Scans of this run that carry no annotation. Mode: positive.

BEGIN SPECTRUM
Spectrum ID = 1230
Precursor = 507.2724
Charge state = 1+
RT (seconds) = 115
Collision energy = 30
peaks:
* MZ=359.1824|INT=1
* MZ=507.2723|INT=100
END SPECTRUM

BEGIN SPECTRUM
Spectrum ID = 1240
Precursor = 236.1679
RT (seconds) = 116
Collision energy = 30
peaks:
* MZ=104.0708|INT=100
* MZ=133.1046|INT=15
* MZ=135.0836|INT=7
* MZ=171.1202|INT=19
* MZ=219.0482|INT=36
* MZ=236.1678|INT=49
END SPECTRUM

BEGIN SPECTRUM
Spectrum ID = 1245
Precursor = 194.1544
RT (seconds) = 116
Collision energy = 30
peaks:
* MZ=98.0603|INT=1
* MZ=104.0709|INT=3
* MZ=129.0728|INT=1
* MZ=135.0444|INT=4
* MZ=194.1542|INT=100
END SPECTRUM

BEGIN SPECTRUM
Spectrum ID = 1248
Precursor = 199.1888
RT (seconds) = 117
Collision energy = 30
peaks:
* MZ=74.0967|INT=1
* MZ=199.1890|INT=100
END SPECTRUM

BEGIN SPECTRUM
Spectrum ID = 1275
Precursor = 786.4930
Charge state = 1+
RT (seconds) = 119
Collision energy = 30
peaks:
* MZ=277.1803|INT=7
* MZ=306.2795|INT=100
* MZ=351.2173|INT=5
* MZ=383.2421|INT=6
END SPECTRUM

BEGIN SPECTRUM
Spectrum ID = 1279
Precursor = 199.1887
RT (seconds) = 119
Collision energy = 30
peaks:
* MZ=74.0965|INT=2
* MZ=199.1890|INT=100
END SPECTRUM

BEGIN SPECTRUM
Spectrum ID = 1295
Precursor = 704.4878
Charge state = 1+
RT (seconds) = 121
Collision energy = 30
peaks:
* MZ=86.0966|INT=8
* MZ=184.0736|INT=100
* MZ=704.4897|INT=10
END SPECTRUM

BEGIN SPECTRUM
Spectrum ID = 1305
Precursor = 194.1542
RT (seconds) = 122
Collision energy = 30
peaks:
* MZ=98.0604|INT=2
* MZ=104.0709|INT=3
* MZ=129.0735|INT=1
* MZ=135.0443|INT=4
* MZ=194.1542|INT=100
END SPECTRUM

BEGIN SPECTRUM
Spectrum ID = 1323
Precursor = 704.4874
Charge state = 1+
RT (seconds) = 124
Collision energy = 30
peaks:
* MZ=86.0966|INT=7
* MZ=184.0736|INT=100
* MZ=704.4879|INT=12
END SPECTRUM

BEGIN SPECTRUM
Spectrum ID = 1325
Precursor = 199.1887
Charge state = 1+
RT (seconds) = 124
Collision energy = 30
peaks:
* MZ=74.0966|INT=1
* MZ=199.1890|INT=100
END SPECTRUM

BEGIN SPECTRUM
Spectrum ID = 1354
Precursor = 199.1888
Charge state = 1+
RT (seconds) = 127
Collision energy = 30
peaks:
* MZ=74.0965|INT=2
* MZ=182.1544|INT=1
* MZ=199.1890|INT=100
END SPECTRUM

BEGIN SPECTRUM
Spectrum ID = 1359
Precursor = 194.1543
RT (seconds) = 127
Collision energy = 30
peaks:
* MZ=98.0602|INT=2
* MZ=104.0708|INT=3
* MZ=129.0732|INT=1
* MZ=135.0442|INT=4
* MZ=194.1542|INT=100
END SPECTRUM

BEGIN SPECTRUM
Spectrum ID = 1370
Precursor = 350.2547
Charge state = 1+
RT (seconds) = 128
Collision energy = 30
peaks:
* MZ=105.0733|INT=15
* MZ=133.1046|INT=52
* MZ=135.0835|INT=14
* MZ=143.0890|INT=24
* MZ=171.1202|INT=100
* MZ=218.1569|INT=15
* MZ=350.2558|INT=26
END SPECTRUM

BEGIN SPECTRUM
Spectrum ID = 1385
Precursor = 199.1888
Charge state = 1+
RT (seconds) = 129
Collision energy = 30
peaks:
* MZ=74.0967|INT=2
* MZ=199.1889|INT=100
END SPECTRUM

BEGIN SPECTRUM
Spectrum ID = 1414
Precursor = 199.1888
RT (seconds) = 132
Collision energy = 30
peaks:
* MZ=74.0965|INT=1
* MZ=199.1889|INT=100
END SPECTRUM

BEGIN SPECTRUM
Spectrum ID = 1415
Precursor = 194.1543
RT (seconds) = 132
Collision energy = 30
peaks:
* MZ=98.0602|INT=1
* MZ=104.0707|INT=3
* MZ=129.0731|INT=1
* MZ=135.0440|INT=4
* MZ=194.1541|INT=100
END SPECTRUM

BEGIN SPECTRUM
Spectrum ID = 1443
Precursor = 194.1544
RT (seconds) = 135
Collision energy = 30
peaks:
* MZ=98.0597|INT=1
* MZ=104.0708|INT=2
* MZ=129.0731|INT=1
* MZ=135.0442|INT=4
* MZ=194.1542|INT=100
END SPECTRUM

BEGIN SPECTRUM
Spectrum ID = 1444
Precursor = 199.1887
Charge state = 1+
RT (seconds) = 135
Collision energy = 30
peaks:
* MZ=74.0966|INT=2
* MZ=83.0855|INT=1
* MZ=199.1889|INT=100
END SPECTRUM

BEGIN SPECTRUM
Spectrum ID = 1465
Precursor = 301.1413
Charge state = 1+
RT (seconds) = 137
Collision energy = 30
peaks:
* MZ=106.0650|INT=1
* MZ=219.0077|INT=1
* MZ=297.7929|INT=1
* MZ=301.1438|INT=100
END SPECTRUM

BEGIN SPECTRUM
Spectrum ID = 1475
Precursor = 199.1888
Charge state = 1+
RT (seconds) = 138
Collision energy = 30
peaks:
* MZ=74.0966|INT=2
* MZ=199.1890|INT=100
END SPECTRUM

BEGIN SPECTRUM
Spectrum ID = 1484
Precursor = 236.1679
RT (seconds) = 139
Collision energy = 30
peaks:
* MZ=104.0708|INT=100
* MZ=133.1045|INT=12
* MZ=135.0838|INT=6
* MZ=141.0009|INT=11
* MZ=171.1200|INT=19
* MZ=219.0479|INT=32
* MZ=236.1680|INT=47
END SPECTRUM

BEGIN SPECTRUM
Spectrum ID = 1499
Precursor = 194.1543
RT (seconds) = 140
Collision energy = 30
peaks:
* MZ=98.0602|INT=1
* MZ=104.0709|INT=2
* MZ=129.0729|INT=1
* MZ=135.0441|INT=4
* MZ=194.1542|INT=100
END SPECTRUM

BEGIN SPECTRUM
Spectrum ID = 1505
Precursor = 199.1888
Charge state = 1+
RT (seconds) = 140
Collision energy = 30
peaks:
* MZ=74.0965|INT=1
* MZ=199.1889|INT=100
END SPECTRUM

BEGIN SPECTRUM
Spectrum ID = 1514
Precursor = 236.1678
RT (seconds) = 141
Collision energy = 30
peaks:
* MZ=104.0708|INT=100
* MZ=133.1045|INT=14
* MZ=135.0836|INT=4
* MZ=141.0006|INT=12
* MZ=171.1201|INT=23
* MZ=219.0480|INT=38
* MZ=236.1681|INT=48
END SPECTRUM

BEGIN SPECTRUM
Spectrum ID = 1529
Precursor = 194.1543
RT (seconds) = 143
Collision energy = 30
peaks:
* MZ=98.0601|INT=2
* MZ=104.0707|INT=4
* MZ=129.0731|INT=1
* MZ=135.0444|INT=4
* MZ=194.1541|INT=100
END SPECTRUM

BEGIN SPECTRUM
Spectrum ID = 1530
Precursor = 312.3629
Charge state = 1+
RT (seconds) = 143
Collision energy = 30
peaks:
* MZ=78.0871|INT=1
* MZ=78.0924|INT=1
* MZ=312.3627|INT=100
END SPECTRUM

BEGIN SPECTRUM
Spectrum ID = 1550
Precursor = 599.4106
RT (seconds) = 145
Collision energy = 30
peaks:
* MZ=107.0856|INT=26
* MZ=121.1013|INT=29
* MZ=145.1016|INT=23
* MZ=165.0916|INT=33
* MZ=167.1073|INT=51
* MZ=181.1217|INT=20
* MZ=221.1537|INT=74
* MZ=233.1541|INT=27
* MZ=507.3476|INT=23
* MZ=599.4107|INT=100
END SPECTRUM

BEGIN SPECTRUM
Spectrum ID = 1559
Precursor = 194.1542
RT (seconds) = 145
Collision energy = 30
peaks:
* MZ=98.0599|INT=1
* MZ=104.0707|INT=4
* MZ=129.0727|INT=2
* MZ=135.0440|INT=4
* MZ=194.1541|INT=100
END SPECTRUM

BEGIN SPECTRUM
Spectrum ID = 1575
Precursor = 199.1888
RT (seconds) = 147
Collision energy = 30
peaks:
* MZ=74.0965|INT=2
* MZ=100.0757|INT=1
* MZ=199.1889|INT=100
END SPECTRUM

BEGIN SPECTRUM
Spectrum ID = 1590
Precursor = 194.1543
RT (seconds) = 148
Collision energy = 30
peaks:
* MZ=98.0601|INT=2
* MZ=104.0708|INT=2
* MZ=129.0729|INT=1
* MZ=135.0441|INT=3
* MZ=194.1541|INT=100
END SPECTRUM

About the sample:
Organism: Arabidopsis thaliana
Acquired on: Thermo Q Exactive HF hybrid Orbitrap
Method: lipidomics, CSH C18, positive mode
Material: plant tissue
Dataset: Arabidopsis Nit1 knockout metabolomics
Repository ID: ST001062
